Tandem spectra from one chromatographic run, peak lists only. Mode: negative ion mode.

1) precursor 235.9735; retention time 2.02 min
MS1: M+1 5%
|Peak m/z|Int.|
|-----|-----|
|59.012|999|
|168.764|37|
|132.964|35|
|159.667|34|
|131.637|32|
|75.559|32|
|213.519|32|
|73.568|30|
|65.170|30|
|102.359|29|
|54.420|26|

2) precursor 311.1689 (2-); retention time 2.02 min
|Peak m/z|Int.|
|-----|-----|
|311.169|999|
|183.012|173|
|178.443|49|
|144.774|48|
|110.672|47|
|157.624|47|
|164.841|45|
|53.959|42|
|82.566|42|
|70.199|36|

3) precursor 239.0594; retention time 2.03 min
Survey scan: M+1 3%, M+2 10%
|Peak m/z|Int.|
|-----|-----|
|223.028|999|
|91.021|90|
|149.008|79|
|239.059|23|
|93.000|21|
|74.989|21|

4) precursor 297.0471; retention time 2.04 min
|Peak m/z|Int.|
|-----|-----|
|297.047|999|
|149.008|586|
|264.985|388|
|281.016|250|
|282.996|48|
|74.989|30|
|223.027|30|
|93.000|24|
|199.889|17|
|142.052|16|
|71.074|12|

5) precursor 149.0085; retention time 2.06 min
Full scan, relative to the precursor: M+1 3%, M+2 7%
|Peak m/z|Int.|
|-----|-----|
|149.008|999|
|93.000|65|
|74.989|57|
|59.966|7|

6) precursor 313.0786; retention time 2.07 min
|Peak m/z|Int.|
|-----|-----|
|91.021|999|
|223.028|136|
|74.989|136|
|93.000|115|
|297.047|29|

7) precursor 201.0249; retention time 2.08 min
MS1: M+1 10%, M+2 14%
|Peak m/z|Int.|
|-----|-----|
|59.012|999|
|201.025|146|
|159.014|61|
|157.035|49|

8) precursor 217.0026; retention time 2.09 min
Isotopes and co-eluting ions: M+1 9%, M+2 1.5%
|Peak m/z|Int.|
|-----|-----|
|59.012|999|
|174.992|375|
|217.003|127|
|132.981|34|

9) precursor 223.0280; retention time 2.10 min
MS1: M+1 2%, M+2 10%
|Peak m/z|Int.|
|-----|-----|
|223.028|999|
|74.989|44|
|93.000|38|
|149.008|35|
|206.996|24|
|59.966|7|

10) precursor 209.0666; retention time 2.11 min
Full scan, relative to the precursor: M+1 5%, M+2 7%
|Peak m/z|Int.|
|-----|-----|
|149.008|999|
|93.000|50|
|167.019|37|
|152.901|30|
|103.957|30|
|175.021|27|

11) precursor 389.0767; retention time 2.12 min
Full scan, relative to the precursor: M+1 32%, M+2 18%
|Peak m/z|Int.|
|-----|-----|
|299.027|999|
|282.995|660|
|208.976|360|
|266.964|109|
|301.006|96|
|373.046|56|
|317.038|30|
|281.015|22|

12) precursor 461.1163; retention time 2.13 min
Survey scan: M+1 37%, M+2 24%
|Peak m/z|Int.|
|-----|-----|
|371.066|999|
|89.041|832|
|281.016|302|
|339.004|153|
|445.084|100|
|282.997|62|
|355.036|54|
|163.174|34|
|230.100|34|
|264.985|31|
|335.215|31|
|359.706|29|
|240.119|27|
|56.894|26|

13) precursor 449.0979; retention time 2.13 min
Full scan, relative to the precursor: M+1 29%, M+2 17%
|Peak m/z|Int.|
|-----|-----|
|299.027|999|
|282.995|430|
|342.961|399|
|389.079|222|
|358.992|218|
|208.977|216|
|213.186|190|
|274.790|190|
|340.981|184|
|317.038|179|

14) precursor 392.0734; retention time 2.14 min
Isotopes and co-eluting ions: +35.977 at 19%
|Peak m/z|Int.|
|-----|-----|
|302.026|999|
|285.994|793|
|300.025|350|
|301.024|306|
|284.993|275|
|283.996|233|
|387.860|180|
|326.088|171|
|351.948|171|
|209.975|165|
|101.063|162|
|102.966|162|
|111.022|159|
|223.982|152|
|147.127|150|

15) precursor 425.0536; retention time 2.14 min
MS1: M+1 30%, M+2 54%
|Peak m/z|Int.|
|-----|-----|
|167.723|999|
|193.550|816|
|414.471|783|
|82.779|781|
|265.698|766|
|278.483|726|
|147.713|688|
|105.207|684|
|99.796|671|
|72.898|613|

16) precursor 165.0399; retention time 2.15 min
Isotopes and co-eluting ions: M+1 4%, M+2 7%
|Peak m/z|Int.|
|-----|-----|
|149.008|999|
|165.040|161|
|74.989|64|
|93.000|50|
|91.021|44|

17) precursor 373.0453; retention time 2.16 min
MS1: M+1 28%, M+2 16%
|Peak m/z|Int.|
|-----|-----|
|91.021|999|
|357.013|380|
|225.007|174|
|358.993|174|
|282.995|165|
|93.000|135|
|74.989|103|
|223.028|71|
|373.045|45|
|149.009|45|
|146.960|44|
|88.962|33|
|59.012|29|

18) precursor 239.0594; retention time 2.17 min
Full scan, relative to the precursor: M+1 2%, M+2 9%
|Peak m/z|Int.|
|-----|-----|
|223.028|999|
|91.021|107|
|149.009|74|
|93.000|23|
|74.989|21|
|239.060|20|

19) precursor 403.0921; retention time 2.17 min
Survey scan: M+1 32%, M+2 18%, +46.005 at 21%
|Peak m/z|Int.|
|-----|-----|
|313.042|999|
|264.985|380|
|89.041|130|
|281.015|126|
|299.027|113|
|387.062|100|
|297.011|72|
|282.995|70|
|165.004|43|
|222.991|41|
|301.006|41|
|149.008|26|
|403.093|25|
|315.020|23|

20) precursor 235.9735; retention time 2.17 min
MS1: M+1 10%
|Peak m/z|Int.|
|-----|-----|
|59.012|999|
|191.983|38|
|93.063|31|
|104.865|29|

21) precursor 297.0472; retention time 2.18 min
|Peak m/z|Int.|
|-----|-----|
|297.047|999|
|149.008|793|
|264.985|393|
|281.017|251|
|282.995|53|
|223.028|41|
|129.021|41|
|187.239|38|
|130.036|33|
|153.149|33|
|85.943|33|
|74.989|29|
|51.001|24|

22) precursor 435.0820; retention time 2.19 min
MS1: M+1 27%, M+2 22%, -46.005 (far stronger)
|Peak m/z|Int.|
|-----|-----|
|299.027|999|
|282.994|405|
|59.012|362|
|208.976|210|
|389.077|201|
|299.059|125|
|418.399|116|
|255.732|105|
|163.801|93|
|208.994|88|
|224.820|86|
|176.071|78|
|68.012|78|

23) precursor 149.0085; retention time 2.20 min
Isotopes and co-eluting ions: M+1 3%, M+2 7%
|Peak m/z|Int.|
|-----|-----|
|149.008|999|
|74.989|78|
|93.000|47|
|59.966|8|

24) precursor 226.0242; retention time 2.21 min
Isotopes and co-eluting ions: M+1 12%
|Peak m/z|Int.|
|-----|-----|
|226.026|999|
|93.000|26|
|74.989|23|
|209.975|22|
|94.997|21|
|209.994|19|
|150.008|16|
|76.986|14|
|152.006|12|
|149.009|10|
|94.000|8|
|75.989|8|
|183.796|7|

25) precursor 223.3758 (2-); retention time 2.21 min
|Peak m/z|Int.|
|-----|-----|
|74.989|999|
|149.009|683|
|206.996|469|
|93.000|432|
|241.039|272|
|59.966|109|

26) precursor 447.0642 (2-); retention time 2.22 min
|Peak m/z|Int.|
|-----|-----|
|225.007|999|
|223.028|619|
|357.013|201|
|208.976|115|
|89.041|82|
|85.731|76|
|94.458|71|
|413.414|71|
|161.917|70|
|213.905|68|
|245.811|67|
|209.296|66|
|140.734|63|
|183.299|60|
|91.020|58|
|66.015|57|
|125.039|56|

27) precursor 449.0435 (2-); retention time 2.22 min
|Peak m/z|Int.|
|-----|-----|
|299.027|999|
|282.995|457|
|449.043|335|
|342.960|290|
|208.975|261|
|268.943|248|
|358.994|224|
|389.078|141|
|301.005|114|
|377.005|114|
|225.007|104|
|227.005|86|
|373.047|77|
|317.036|56|
|95.039|50|
|257.284|48|
|177.264|47|
|171.649|46|

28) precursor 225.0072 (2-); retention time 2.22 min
|Peak m/z|Int.|
|-----|-----|
|74.989|999|
|149.008|677|
|208.994|657|
|151.005|621|
|93.000|592|
|208.975|464|
|76.986|423|
|243.036|415|
|94.997|280|
|165.039|217|

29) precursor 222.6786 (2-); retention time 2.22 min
|Peak m/z|Int.|
|-----|-----|
|74.989|999|
|149.009|657|
|93.000|470|
|206.997|432|
|241.039|282|

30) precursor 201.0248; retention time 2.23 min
|Peak m/z|Int.|
|-----|-----|
|59.012|999|
|201.025|121|
|157.035|61|
|159.014|48|

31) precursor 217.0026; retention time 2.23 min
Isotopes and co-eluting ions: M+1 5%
|Peak m/z|Int.|
|-----|-----|
|59.012|999|
|174.992|390|
|217.003|179|
|132.981|27|
|178.902|22|

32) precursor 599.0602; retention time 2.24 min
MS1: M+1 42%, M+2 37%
|Peak m/z|Int.|
|-----|-----|
|418.960|999|
|491.002|134|
|486.435|76|
|257.775|70|
|235.876|70|

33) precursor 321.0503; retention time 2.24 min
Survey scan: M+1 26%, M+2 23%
|Peak m/z|Int.|
|-----|-----|
|279.040|999|
|223.028|793|
|321.051|742|
|261.041|229|
|264.263|145|
|50.057|136|
|167.830|126|

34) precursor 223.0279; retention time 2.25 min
|Peak m/z|Int.|
|-----|-----|
|223.028|999|
|74.989|46|
|149.009|29|
|93.000|27|
|206.997|23|
|182.925|6|

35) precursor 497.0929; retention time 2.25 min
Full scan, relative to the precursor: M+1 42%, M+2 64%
|Peak m/z|Int.|
|-----|-----|
|168.866|999|
|183.132|881|
|290.118|778|
|62.906|765|
|75.002|670|

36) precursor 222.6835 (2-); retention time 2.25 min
|Peak m/z|Int.|
|-----|-----|
|74.989|999|
|149.009|720|
|93.000|548|
|206.997|465|
|241.039|276|

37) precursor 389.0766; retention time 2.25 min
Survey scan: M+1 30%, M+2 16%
|Peak m/z|Int.|
|-----|-----|
|299.027|999|
|282.995|575|
|208.976|331|
|266.964|116|
|301.006|85|
|373.043|52|
|317.037|22|

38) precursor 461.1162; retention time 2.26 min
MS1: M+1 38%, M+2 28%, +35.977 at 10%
|Peak m/z|Int.|
|-----|-----|
|371.066|999|
|89.041|786|
|281.016|278|
|339.004|112|
|355.034|89|
|445.084|67|
|282.994|51|
|264.986|38|
|461.119|36|
|131.994|28|
|185.159|27|
|110.145|25|

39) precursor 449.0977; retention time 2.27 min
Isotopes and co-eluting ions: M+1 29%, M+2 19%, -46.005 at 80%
|Peak m/z|Int.|
|-----|-----|
|299.026|999|
|282.996|355|
|268.943|243|
|208.976|228|
|342.961|224|
|225.007|145|
|358.994|140|
|377.003|127|
|389.076|104|
|227.004|90|
|299.059|73|
|317.036|61|
|226.007|56|
|340.980|55|
|223.029|54|
|373.046|53|
|225.026|51|
|195.083|42|

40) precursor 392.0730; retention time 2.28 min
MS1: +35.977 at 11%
|Peak m/z|Int.|
|-----|-----|
|302.025|999|
|285.994|500|
|301.025|466|
|284.993|351|
|300.027|304|
|210.973|168|
|209.975|115|
|283.995|110|
|211.973|99|
|208.975|98|
|303.003|70|
|268.962|69|
|304.004|63|
|299.026|60|
|376.047|60|
|337.204|54|
|156.988|53|

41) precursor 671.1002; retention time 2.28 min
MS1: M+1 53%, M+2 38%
|Peak m/z|Int.|
|-----|-----|
|490.999|999|
|486.413|155|
|324.300|133|
|476.121|124|
|235.014|119|
|71.079|92|

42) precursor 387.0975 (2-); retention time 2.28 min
|Peak m/z|Int.|
|-----|-----|
|297.047|999|
|149.008|272|
|299.027|222|
|264.983|144|
|321.475|128|
|138.783|118|
|191.715|101|
|67.247|101|
|109.143|100|
|131.427|98|
|124.281|89|
|51.120|78|

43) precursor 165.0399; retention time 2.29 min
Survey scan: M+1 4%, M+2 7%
|Peak m/z|Int.|
|-----|-----|
|149.008|999|
|165.040|160|
|74.989|82|
|91.021|47|
|93.000|46|

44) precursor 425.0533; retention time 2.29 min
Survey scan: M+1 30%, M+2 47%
|Peak m/z|Int.|
|-----|-----|
|400.499|999|
|376.795|928|
|73.214|817|
|210.571|791|
|79.161|777|
|74.867|772|
|79.996|743|
|305.210|715|
|54.568|688|
|87.767|673|
|71.740|665|

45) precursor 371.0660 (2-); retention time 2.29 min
|Peak m/z|Int.|
|-----|-----|
|223.028|999|
|89.041|340|
|149.009|277|
|56.504|60|
|75.000|60|
|65.568|59|
|53.879|53|

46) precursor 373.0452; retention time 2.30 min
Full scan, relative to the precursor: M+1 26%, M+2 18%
|Peak m/z|Int.|
|-----|-----|
|282.995|999|
|91.021|709|
|357.014|586|
|373.045|454|
|225.007|202|
|358.993|176|
|89.041|134|
|266.964|102|
|93.000|89|
|74.989|62|
|208.976|57|
|223.029|46|
|225.026|32|
|243.017|28|
|357.059|28|
|340.983|27|
|150.988|23|
|369.929|23|

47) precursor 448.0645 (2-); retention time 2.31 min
|Peak m/z|Int.|
|-----|-----|
|225.007|999|
|226.008|973|
|223.028|380|
|224.029|280|
|244.016|148|
|365.754|145|
|125.344|138|
|85.536|123|
|68.324|122|
|194.137|122|
|181.856|120|
|52.558|104|
|56.013|102|
|52.792|101|
|56.722|97|

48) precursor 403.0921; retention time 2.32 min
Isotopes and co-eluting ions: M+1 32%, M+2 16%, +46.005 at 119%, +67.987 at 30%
|Peak m/z|Int.|
|-----|-----|
|313.042|999|
|264.985|364|
|281.016|142|
|299.026|126|
|387.062|106|
|89.041|99|
|282.993|65|
|243.180|52|
|71.088|50|

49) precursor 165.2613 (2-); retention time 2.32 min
|Peak m/z|Int.|
|-----|-----|
|149.008|999|
|74.989|91|
|150.008|90|
|93.000|48|
|91.021|48|

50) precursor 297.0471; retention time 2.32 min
|Peak m/z|Int.|
|-----|-----|
|297.047|999|
|149.008|625|
|264.984|435|
|281.016|219|
|282.995|71|
|267.287|41|
|93.000|40|
|139.058|30|

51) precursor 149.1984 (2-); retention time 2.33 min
|Peak m/z|Int.|
|-----|-----|
|74.989|999|
|93.000|565|
|150.988|258|
|59.966|123|
|167.019|70|

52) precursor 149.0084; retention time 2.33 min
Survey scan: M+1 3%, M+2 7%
|Peak m/z|Int.|
|-----|-----|
|149.009|999|
|74.989|88|
|93.000|49|
|59.966|8|
|147.059|6|

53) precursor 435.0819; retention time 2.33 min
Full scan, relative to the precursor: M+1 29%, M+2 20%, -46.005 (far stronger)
|Peak m/z|Int.|
|-----|-----|
|299.026|999|
|282.995|344|
|208.976|151|
|389.076|143|
|59.012|138|
|301.006|70|
|298.992|48|
|373.046|47|
|202.014|30|
|432.439|27|
|103.082|27|
|152.996|26|
|266.962|24|

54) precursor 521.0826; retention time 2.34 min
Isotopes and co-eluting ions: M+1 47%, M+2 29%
|Peak m/z|Int.|
|-----|-----|
|340.983|999|
|89.041|558|
|521.083|541|
|431.033|388|
|415.001|275|
|282.995|258|
|342.960|146|
|116.041|113|

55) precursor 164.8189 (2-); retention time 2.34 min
|Peak m/z|Int.|
|-----|-----|
|149.008|999|
|74.989|77|
|91.021|44|
|93.000|43|

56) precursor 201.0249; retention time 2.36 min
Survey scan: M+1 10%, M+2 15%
|Peak m/z|Int.|
|-----|-----|
|59.012|999|
|201.025|115|
|157.035|59|
|159.014|47|

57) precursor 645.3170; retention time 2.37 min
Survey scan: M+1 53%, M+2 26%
|Peak m/z|Int.|
|-----|-----|
|299.026|999|
|282.995|284|
|389.075|237|
|255.234|185|
|100.955|151|
|208.977|140|
|152.853|118|
|69.955|117|
|150.058|117|

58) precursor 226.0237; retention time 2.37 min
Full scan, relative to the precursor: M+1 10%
|Peak m/z|Int.|
|-----|-----|
|226.026|999|
|150.008|90|
|209.975|66|
|93.000|28|
|209.994|27|
|198.024|23|
|129.897|21|
|143.143|20|
|149.192|20|
|65.934|18|
|51.027|17|
|58.948|16|

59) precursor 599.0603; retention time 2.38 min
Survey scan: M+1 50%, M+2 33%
|Peak m/z|Int.|
|-----|-----|
|418.960|999|
|491.001|90|
|265.250|29|
|349.406|28|
|114.122|22|
|216.087|21|
|55.992|20|

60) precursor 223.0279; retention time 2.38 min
|Peak m/z|Int.|
|-----|-----|
|223.028|999|
|74.989|57|
|149.008|33|
|206.996|28|
|93.000|26|
|59.966|7|

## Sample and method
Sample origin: Homo sapiens
Instrument: Thermo Scientific Q Exactive Orbitrap
Time: run-in end (before transplantation)
Treatment: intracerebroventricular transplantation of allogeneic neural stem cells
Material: cerebrospinal fluid
Clinical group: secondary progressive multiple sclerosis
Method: lipidomics negative mode
Run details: time group: REND
Project: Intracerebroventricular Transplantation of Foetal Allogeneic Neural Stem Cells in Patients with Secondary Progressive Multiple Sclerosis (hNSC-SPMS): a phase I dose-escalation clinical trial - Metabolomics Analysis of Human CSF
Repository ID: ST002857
